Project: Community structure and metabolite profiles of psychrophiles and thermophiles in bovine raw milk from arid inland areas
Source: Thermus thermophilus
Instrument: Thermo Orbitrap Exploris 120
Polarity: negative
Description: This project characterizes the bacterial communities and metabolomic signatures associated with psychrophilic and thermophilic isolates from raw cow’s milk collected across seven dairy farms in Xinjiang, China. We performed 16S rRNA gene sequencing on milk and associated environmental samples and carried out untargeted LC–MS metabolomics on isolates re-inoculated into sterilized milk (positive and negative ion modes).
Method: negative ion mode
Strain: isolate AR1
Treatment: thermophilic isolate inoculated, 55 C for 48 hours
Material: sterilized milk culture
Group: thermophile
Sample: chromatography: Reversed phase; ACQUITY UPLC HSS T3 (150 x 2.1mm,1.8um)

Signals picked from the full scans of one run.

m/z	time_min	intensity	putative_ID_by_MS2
101.0247	0.81	2.0e5
215.0331	0.82	2.7e6
116.9288	0.82	8.4e5
278.9818	0.82	5.3e5
441.0347	0.82	3.2e5
537.0231	0.82	2.8e5
543.1580	0.82	2.1e5
173.0458	0.82	2.8e6	C7H9O5-
194.9062	0.82	2.5e6
515.1624	0.82	6.7e5
195.9061	0.82	3.8e5
231.0281	0.82	2.8e5
256.0597	0.82	2.7e5
272.8837	0.82	2.0e5
129.0560	0.82	1.9e5	C6H9O3-
455.1032	0.83	4.3e5
353.1094	0.83	3.5e5
507.0859	0.83	2.9e5
345.0323	0.83	4.8e5
112.9859	0.86	1.6e6
196.9964	0.87	1.6e7
196.0002	0.87	7.9e6
195.0039	0.87	9.7e5
248.1038	0.87	3.9e5
247.1075	0.87	1.9e5
182.0462	0.87	2.9e5
212.9704	0.88	7.3e5
211.9740	0.88	3.9e5
112.9860	0.90	2.3e6
116.9288	1.01	7.4e5
172.9583	1.08	3.0e5
173.0459	1.13	2.1e6	C7H9O5-
186.1140	1.14	2.1e5
112.9862	1.16	2.3e5
112.9861	1.19	2.1e5
116.9289	1.23	1.3e6
129.0561	1.31	3.7e5	C6H9O3-
116.9288	1.40	1.4e6
116.9288	1.43	1.4e6
194.9063	1.44	5.0e6
192.9119	1.44	2.7e5
196.9038	1.44	2.7e5
195.9061	1.52	8.2e5
272.8838	1.74	7.5e5
191.0566	1.75	3.0e5	C7H11O6-
174.0492	1.75	1.8e5
198.0330	1.75	5.5e5	C9H9ClNO2-
116.9289	2.20	1.1e6
116.9289	2.24	1.0e6
116.9289	2.34	1.0e6
116.9289	2.48	9.8e5
116.9288	2.56	9.3e5
116.9288	2.65	9.3e5
174.9564	3.14	5.3e5	CH3O8S-
339.1091	3.51	5.8e5	C16H19O8-
116.9289	3.62	8.8e5
116.9289	3.69	9.2e5
177.0560	3.87	1.5e6	C10H9O3-
355.2243	3.97	4.7e5
117.9290	4.07	1.8e5
193.0510	4.08	2.7e6	C10H9O4-
117.9290	4.20	2.1e5
327.2184	4.21	4.6e5
242.1766	4.22	5.7e5	C13H24NO3-
239.1293	4.23	1.8e5
339.2294	4.29	1.8e5
116.9288	4.29	1.7e6
329.2341	4.35	8.2e5
489.1413	4.35	2.5e5
303.1456	4.38	2.1e5	C14H23O7-
285.2077	4.40	1.1e6
287.0450	4.47	4.4e5
333.0506	4.50	4.9e5
323.0218	4.50	3.0e5
386.9703	4.50	2.1e5
489.1774	4.51	1.8e6
251.0963	4.51	6.0e5
117.9289	4.51	1.9e5
607.1142	4.51	1.8e5
285.2076	4.54	5.6e5
138.0199	4.55	2.0e5
361.0358	4.56	4.4e5
283.1921	4.60	1.9e5
117.9289	4.70	2.4e5
735.3614	4.71	1.8e6
725.3327	4.71	3.5e5
807.2919	4.71	2.9e5
752.3513	4.71	1.8e5
293.1763	4.72	6.8e6
393.1016	4.72	7.7e5
308.9929	4.72	4.8e5
236.1057	4.72	4.8e5
329.1531	4.72	4.1e5
221.1549	4.72	3.4e5
356.1719	4.72	3.2e5
116.9288	4.72	2.4e6
255.0731	4.72	1.7e6
100.9339	4.77	2.0e5
117.9289	4.81	2.6e5
117.9289	4.82	2.6e5
